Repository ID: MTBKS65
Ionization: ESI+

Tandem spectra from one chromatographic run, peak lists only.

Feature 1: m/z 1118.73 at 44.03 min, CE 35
520.24, 38
542.51, 25
634.40, 67
638.52, 42
667.37, 27
676.37, 32
720.37, 36
736.87, 14
776.45, 24
785.38, 20
948.98, 59
1008.50, 32
1013.33, 100
1034.74, 31
1059.68, 66
1091.90, 31
1099.39, 66

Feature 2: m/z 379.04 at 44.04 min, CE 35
310.05, 34
311.05, 100

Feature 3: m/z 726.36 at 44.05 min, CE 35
244.03, 6
327.07, 4
407.23, 3
413.09, 6
458.11, 3
485.31, 3
501.53, 5
504.27, 4
563.54, 7
569.19, 4
596.04, 6
608.31, 100
609.30, 47
627.25, 6
639.44, 4
662.24, 4
679.30, 3
685.51, 4
688.85, 5
707.28, 20
708.20, 16
709.23, 3

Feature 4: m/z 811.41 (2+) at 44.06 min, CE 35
308.31, 3
665.86, 7
666.47, 10
671.42, 2
680.09, 52
680.96, 8
722.72, 14
723.58, 2
728.00, 4
736.63, 100
737.48, 21
787.80, 8
788.60, 15
793.14, 8
793.97, 4
801.75, 7
994.54, 4
1065.49, 7
1066.55, 4
1164.58, 18
1165.53, 10
1166.58, 4
1221.50, 6
1222.65, 6

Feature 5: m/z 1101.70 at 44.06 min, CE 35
339.27, 5
485.23, 17
486.18, 5
504.19, 4
598.45, 3
607.25, 9
619.35, 2
647.33, 27
665.28, 100
745.48, 3
859.19, 2
891.47, 11
892.53, 6
970.41, 4
988.56, 2
1043.49, 21
1073.45, 3
1083.51, 34

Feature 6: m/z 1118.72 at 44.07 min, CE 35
398.32, 33
485.45, 12
520.34, 58
610.08, 32
662.39, 33
668.44, 75
764.54, 29
768.30, 42
779.60, 11
794.21, 43
795.31, 14
861.95, 38
864.31, 45
876.99, 100
877.77, 26
891.62, 52
962.68, 76
1049.02, 49
1091.70, 28
1099.67, 15
1100.83, 75

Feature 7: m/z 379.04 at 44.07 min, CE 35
310.01, 34
311.01, 100

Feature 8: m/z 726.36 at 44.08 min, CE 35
295.12, 5
305.41, 5
332.32, 9
342.62, 9
444.26, 7
454.87, 5
464.85, 6
487.51, 7
497.48, 8
501.52, 11
508.57, 8
512.62, 16
517.18, 8
525.56, 6
527.34, 5
531.55, 23
545.39, 12
566.43, 6
578.19, 5
585.24, 11
591.49, 11
595.55, 23
608.46, 83
609.44, 100
611.13, 13
613.36, 7
624.34, 7
627.55, 10
679.03, 12
684.81, 8
689.00, 7
695.51, 5
707.56, 12
708.66, 12
709.81, 9
726.26, 8

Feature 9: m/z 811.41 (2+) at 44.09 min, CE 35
308.16, 3
456.18, 2
538.24, 3
555.30, 2
666.14, 22
667.02, 3
679.79, 37
680.52, 49
722.68, 18
723.47, 3
727.67, 4
728.61, 4
736.32, 70
736.99, 100
738.06, 4
780.38, 2
788.17, 29
789.08, 8
792.88, 4
793.62, 13
794.55, 5
801.84, 7
994.43, 6
995.49, 3
1065.54, 9
1066.51, 8
1164.57, 21
1165.64, 16
1166.70, 4
1221.57, 9
1222.65, 8
1223.65, 3

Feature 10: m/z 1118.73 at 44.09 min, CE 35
344.55, 26
355.48, 40
432.45, 20
512.31, 19
532.47, 53
584.65, 30
602.57, 21
606.66, 100
618.00, 19
634.36, 36
731.55, 47
776.85, 43
877.40, 56
910.65, 23
949.45, 19
1007.12, 96
1008.28, 36
1009.02, 76
1061.80, 69
1091.28, 21
1092.02, 38

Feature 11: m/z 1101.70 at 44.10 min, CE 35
339.11, 5
372.25, 3
485.30, 15
486.26, 7
504.27, 3
514.43, 3
536.23, 3
598.34, 4
607.21, 9
632.12, 2
647.32, 32
665.34, 100
745.45, 3
834.46, 4
859.39, 2
873.64, 3
891.27, 10
892.22, 5
970.52, 6
988.52, 5
1043.40, 22
1073.52, 3
1083.68, 34

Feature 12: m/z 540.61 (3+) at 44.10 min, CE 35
213.59, 33
308.33, 23
327.29, 32
368.62, 15
371.41, 17
375.15, 12
395.05, 59
460.19, 17
462.64, 82
472.74, 100
481.83, 80
495.07, 28
496.33, 24
497.43, 34
511.25, 66
512.31, 42
522.96, 69
540.72, 9

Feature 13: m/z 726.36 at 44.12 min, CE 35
319.90, 4
350.51, 8
353.70, 12
363.09, 11
383.04, 9
417.40, 4
437.42, 7
444.03, 11
465.64, 8
470.58, 6
476.90, 4
512.85, 4
527.57, 3
585.48, 7
608.51, 100
609.40, 95
613.10, 11
625.95, 24
627.62, 21
628.97, 8
638.15, 3
656.45, 3
657.81, 3
679.72, 11
685.48, 5
689.54, 15
690.89, 3
707.29, 19
707.97, 5
708.89, 8

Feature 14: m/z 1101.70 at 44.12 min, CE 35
339.41, 4
485.29, 22
486.31, 11
504.21, 4
514.26, 3
536.24, 2
598.39, 4
607.41, 9
619.28, 3
632.47, 3
647.25, 28
665.31, 100
712.46, 2
745.26, 3
778.49, 2
834.32, 3
859.49, 2
873.68, 2
891.40, 7
892.44, 8
970.52, 7
988.50, 4
1043.37, 17
1073.60, 3
1083.53, 29

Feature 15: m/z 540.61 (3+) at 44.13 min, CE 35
227.39, 3
237.89, 6
240.29, 14
256.94, 16
271.04, 4
281.00, 32
309.48, 55
327.30, 99
351.48, 34
358.41, 27
369.45, 7
379.07, 7
390.97, 51
421.20, 17
434.97, 18
441.36, 13
443.32, 31
466.35, 23
472.04, 21
505.46, 42
509.11, 10
513.28, 10
523.35, 100

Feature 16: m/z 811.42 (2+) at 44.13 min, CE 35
308.21, 4
421.30, 2
439.04, 3
456.18, 4
538.32, 3
657.76, 3
665.87, 12
666.60, 12
679.79, 44
680.50, 50
681.59, 3
722.63, 22
723.51, 4
727.64, 5
728.44, 4
736.30, 100
737.02, 98
737.95, 2
780.27, 2
788.07, 31
788.90, 5
793.30, 15
794.01, 4
801.75, 11
994.43, 6
995.44, 3
1065.48, 12
1066.52, 7
1164.58, 28
1165.63, 18
1166.60, 6
1221.54, 11
1222.54, 6
1223.63, 2

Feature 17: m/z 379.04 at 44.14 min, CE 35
310.00, 33
310.97, 100

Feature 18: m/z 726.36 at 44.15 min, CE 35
270.08, 4
272.96, 4
308.23, 3
312.57, 5
319.30, 8
337.96, 6
395.50, 6
397.45, 10
465.68, 7
481.54, 7
487.05, 5
514.03, 3
537.55, 8
545.20, 4
569.60, 4
578.25, 5
583.65, 4
601.26, 4
607.25, 6
608.28, 87
609.28, 100
613.44, 17
614.28, 12
615.68, 6
627.52, 20
631.68, 8
667.60, 6
668.51, 5
669.87, 6
680.40, 4
683.30, 5
685.47, 10
697.36, 4
703.27, 9
707.55, 25
708.32, 21

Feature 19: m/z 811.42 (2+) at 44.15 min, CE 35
308.25, 4
456.32, 3
626.33, 2
665.82, 10
666.48, 12
679.83, 44
680.54, 49
722.70, 19
723.45, 4
727.94, 4
728.60, 4
736.30, 86
737.02, 100
738.02, 3
780.60, 2
788.10, 33
788.95, 8
792.90, 5
793.63, 10
801.77, 9
994.38, 6
995.48, 3
1065.47, 9
1066.51, 7
1164.54, 24
1165.54, 18
1166.63, 5
1221.55, 8
1222.63, 7

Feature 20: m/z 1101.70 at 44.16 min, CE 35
339.10, 5
485.31, 22
486.35, 5
504.29, 4
514.33, 4
535.92, 3
607.30, 11
632.17, 2
647.39, 31
665.20, 100
712.41, 2
745.35, 3
875.33, 2
891.31, 6
892.34, 4
970.58, 4
988.49, 3
1043.32, 18
1073.38, 3
1083.65, 32

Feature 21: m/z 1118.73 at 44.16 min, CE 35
356.93, 77
423.07, 32
430.28, 69
690.52, 68
720.44, 91
764.50, 65
789.46, 69
799.44, 100
848.21, 39
966.58, 37

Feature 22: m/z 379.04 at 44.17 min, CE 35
310.00, 32
311.00, 100

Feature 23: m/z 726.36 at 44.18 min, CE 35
289.44, 2
376.20, 3
415.19, 3
449.51, 4
463.68, 2
470.49, 6
477.48, 3
489.94, 6
501.32, 4
502.42, 6
515.38, 4
521.10, 3
524.54, 4
554.83, 3
563.38, 2
608.30, 52
609.29, 100
610.62, 8
614.23, 4
627.31, 10
628.39, 9
685.17, 5
685.81, 3
694.38, 5
697.24, 3
699.54, 3
703.53, 2
706.07, 3
707.71, 14
708.60, 9

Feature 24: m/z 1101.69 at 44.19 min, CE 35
339.28, 4
357.25, 2
372.31, 4
391.23, 2
485.34, 23
486.33, 5
504.32, 4
514.29, 2
598.35, 2
607.38, 11
632.45, 2
637.54, 2
647.34, 31
665.27, 100
745.46, 4
834.37, 2
891.49, 8
892.45, 5
970.50, 7
988.53, 4
1043.40, 15
1073.52, 4
1083.64, 38

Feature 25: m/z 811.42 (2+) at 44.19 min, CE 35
308.18, 3
439.17, 2
456.37, 2
666.22, 13
667.21, 2
680.15, 49
681.00, 8
722.31, 5
723.12, 10
728.00, 6
736.65, 100
737.54, 14
787.85, 11
788.58, 14
793.18, 7
794.08, 5
801.39, 2
802.10, 5
994.50, 4
995.55, 3
1065.51, 6
1066.46, 5
1164.51, 14
1165.53, 12
1166.50, 4
1221.62, 6
1222.67, 6
1223.61, 2

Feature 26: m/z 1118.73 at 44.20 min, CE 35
512.36, 39
526.44, 21
623.34, 33
722.60, 71
910.33, 100
960.50, 25
1100.65, 57
1101.25, 33

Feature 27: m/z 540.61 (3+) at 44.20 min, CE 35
195.43, 21
257.36, 56
270.16, 75
326.60, 26
327.41, 35
329.24, 7
341.11, 10
360.13, 29
370.93, 57
379.17, 40
407.33, 18
413.45, 22
419.27, 100
455.96, 37
458.40, 48
460.28, 59
480.38, 10
482.25, 16
491.27, 74
495.15, 34
499.62, 15
506.24, 33
512.26, 19
513.53, 33
522.18, 69
523.20, 60
688.60, 61
936.52, 20

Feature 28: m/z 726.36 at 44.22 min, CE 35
212.97, 2
283.29, 9
308.44, 4
316.39, 3
360.08, 7
461.34, 4
466.64, 4
472.85, 6
485.35, 7
562.73, 6
585.67, 5
597.34, 5
608.38, 75
609.39, 100
613.34, 3
614.42, 4
622.29, 6
625.52, 6
627.56, 7
628.64, 10
630.59, 4
652.36, 2
666.50, 4
676.23, 6
680.11, 3
691.05, 2
703.27, 3
708.01, 15

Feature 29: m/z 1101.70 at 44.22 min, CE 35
339.20, 6
357.14, 2
485.33, 17
486.19, 6
504.34, 3
514.27, 3
536.24, 3
598.41, 3
607.37, 11
619.27, 2
632.21, 3
647.27, 27
665.24, 100
745.11, 3
873.53, 2
891.39, 7
892.39, 4
970.43, 8
988.46, 4
1043.39, 15
1073.70, 3
1083.65, 32

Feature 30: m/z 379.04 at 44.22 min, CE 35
310.15, 44
311.03, 100

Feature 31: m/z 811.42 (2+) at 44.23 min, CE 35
456.44, 2
538.17, 2
666.09, 13
667.01, 3
680.16, 50
680.99, 14
722.83, 14
723.47, 4
728.31, 7
736.70, 100
737.42, 25
787.85, 6
788.57, 17
789.57, 2
793.23, 7
794.08, 6
801.89, 5
994.52, 3
995.54, 3
1065.47, 5
1066.55, 7
1164.63, 11
1165.61, 15
1166.57, 3
1221.52, 7
1222.63, 6

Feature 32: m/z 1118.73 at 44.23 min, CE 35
445.41, 12
453.43, 100
527.55, 13
736.75, 12
877.61, 29
906.62, 13
915.04, 11
960.18, 8
962.28, 8
1008.82, 4
1086.37, 16
1091.74, 33
1100.74, 15

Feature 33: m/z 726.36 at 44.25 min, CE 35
203.17, 4
320.13, 8
333.33, 3
373.17, 4
465.19, 4
469.33, 3
493.61, 5
505.30, 4
506.39, 3
537.16, 9
564.35, 3
568.34, 3
583.57, 2
608.32, 52
609.37, 100
611.56, 3
612.72, 7
626.79, 13
627.67, 8
628.48, 3
631.60, 2
639.08, 2
645.42, 2
667.40, 3
676.35, 5
679.60, 11
685.11, 4
696.56, 3
708.25, 26

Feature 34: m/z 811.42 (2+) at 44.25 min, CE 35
665.88, 6
666.75, 7
680.25, 47
722.63, 10
723.50, 2
727.48, 3
728.17, 3
736.63, 100
737.54, 16
788.16, 15
789.07, 3
793.18, 4
794.04, 6
801.78, 6
994.47, 2
995.54, 2
1065.52, 6
1066.52, 4
1164.46, 14
1165.54, 7
1166.50, 3
1221.60, 5
1222.62, 5

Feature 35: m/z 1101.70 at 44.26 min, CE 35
339.18, 5
391.13, 3
485.38, 17
486.32, 6
504.11, 4
536.27, 4
607.39, 11
632.45, 3
647.28, 27
665.29, 100
745.22, 3
859.44, 2
891.37, 6
892.37, 5
970.40, 8
988.32, 3
1043.35, 16
1083.59, 29

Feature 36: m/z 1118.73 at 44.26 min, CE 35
460.37, 45
487.34, 30
566.46, 4
613.56, 9
648.40, 21
655.39, 12
732.62, 46
813.26, 33
828.68, 15
863.71, 15
877.39, 10
888.71, 11
985.75, 9
989.55, 62
1008.51, 18
1081.23, 22
1090.44, 9
1091.74, 100

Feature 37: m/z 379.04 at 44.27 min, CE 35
309.96, 31
310.95, 100

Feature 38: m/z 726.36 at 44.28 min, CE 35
226.76, 2
263.17, 7
283.37, 6
314.93, 5
334.99, 3
348.86, 2
367.30, 6
387.26, 3
389.04, 3
412.32, 6
420.23, 3
458.29, 3
465.49, 2
467.34, 8
551.43, 9
555.34, 2
585.43, 3
608.34, 26
609.31, 100
612.21, 4
622.57, 4
627.67, 2
635.39, 4
656.43, 9
667.90, 5
674.16, 4
685.39, 5
703.69, 5
707.16, 8
708.29, 24

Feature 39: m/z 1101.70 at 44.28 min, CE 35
339.22, 6
391.34, 4
485.25, 17
486.25, 5
504.34, 5
514.21, 3
598.31, 3
607.35, 10
632.27, 5
647.38, 23
665.27, 100
712.44, 2
745.43, 3
834.42, 4
859.25, 3
891.39, 7
892.41, 6
970.50, 8
988.45, 4
1043.38, 19
1073.67, 3
1083.64, 30

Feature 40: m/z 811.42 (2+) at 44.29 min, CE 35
308.15, 2
538.31, 3
555.33, 2
665.85, 6
666.50, 10
680.13, 47
680.93, 10
722.66, 12
723.49, 3
727.74, 5
728.51, 4
736.65, 100
737.55, 18
788.16, 19
789.04, 7
793.17, 4
793.85, 5
801.80, 3
994.55, 3
995.49, 4
1065.47, 7
1066.47, 6
1164.62, 14
1165.62, 12
1166.56, 4
1221.55, 5
1222.57, 6
